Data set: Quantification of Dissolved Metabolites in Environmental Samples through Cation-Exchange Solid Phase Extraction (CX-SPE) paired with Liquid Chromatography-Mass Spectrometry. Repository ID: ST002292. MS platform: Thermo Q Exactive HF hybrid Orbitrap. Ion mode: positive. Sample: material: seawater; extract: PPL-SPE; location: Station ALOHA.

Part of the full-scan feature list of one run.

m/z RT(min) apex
366.108 11.78 1.9e4
322.867 11.78 1.7e4
192.123 11.80 1.9e4
377.146 11.81 1.0e5
372.190 11.81 3.1e4
114.103 11.83 2.2e4
139.098 11.83 1.8e4
200.968 11.83 1.7e4
335.218 11.86 1.9e4
197.042 11.86 1.8e4
365.106 11.88 9.1e4
112.062 11.88 8.4e4
96.056 11.88 5.8e4
70.041 11.88 2.3e4
213.011 11.88 2.1e4
97.051 11.88 2.1e4
191.029 11.88 1.7e4
120.056 11.90 2.8e4
85.051 11.90 2.3e4
105.045 11.91 8.2e4
144.081 11.93 1.6e4
84.081 11.95 1.7e4
180.102 11.95 1.6e4
240.918 11.98 2.5e4
250.178 11.98 2.0e4
400.888 12.00 4.7e4
106.053 12.00 4.2e4
192.138 12.00 4.1e4
226.071 12.00 2.4e4
381.110 12.00 1.6e4
131.162 12.01 1.9e4
276.895 12.01 1.7e4
164.107 12.01 1.6e4
209.013 12.03 2.3e4
174.087 12.06 1.9e4
126.128 12.06 1.8e4
360.150 12.08 3.2e4
134.118 12.08 1.8e4
587.750 12.08 1.8e4
103.051 12.08 1.6e4
356.881 12.10 2.8e4
294.952 12.11 6.3e4
278.903 12.14 9.5e4
218.936 12.14 6.9e4
198.040 12.14 2.1e4
126.078 12.16 3.1e4
300.885 12.19 5.6e4
341.086 12.19 1.6e4
134.045 12.19 1.6e4
105.045 12.21 8.3e4
140.959 12.21 5.9e4
338.870 12.21 2.0e4
378.862 12.21 1.9e4
382.877 12.23 2.4e4
180.109 12.23 1.7e4
296.052 12.24 3.2e4
230.916 12.28 3.0e4
214.984 12.28 2.6e4
336.862 12.28 1.8e4
161.129 12.29 5.0e4
209.154 12.29 1.7e4
177.013 12.29 1.6e4
198.995 12.33 3.2e4
226.905 12.33 1.8e4
540.210 12.34 1.6e4
133.064 12.36 2.2e4
91.042 12.36 1.9e4
164.971 12.36 1.7e4
242.223 12.41 2.0e4
250.892 12.41 1.8e4
202.922 12.41 1.7e4
106.053 12.42 4.6e4
186.952 12.42 1.8e4
202.934 12.46 1.6e4
292.876 12.47 2.4e4
129.957 12.47 1.9e4
340.882 12.47 1.9e4
186.912 12.49 1.6e4
296.918 12.51 1.9e4
178.986 12.52 3.6e4
213.094 12.52 2.6e4
291.191 12.60 2.4e4
181.033 12.62 8.5e4
435.104 12.62 6.6e4
398.125 12.62 2.2e4
461.128 12.64 5.6e4
483.110 12.64 5.3e4
731.302 12.64 2.1e4
588.232 12.65 9.2e4
337.153 12.65 5.4e4
89.042 12.65 2.5e4
374.195 12.65 2.2e4
371.187 12.67 1.4e5
393.119 12.67 7.9e4
437.101 12.67 2.3e4
151.070 12.67 1.7e4
379.150 12.69 3.7e4
126.077 12.69 2.2e4
105.045 12.72 7.5e4
587.249 12.72 3.4e4
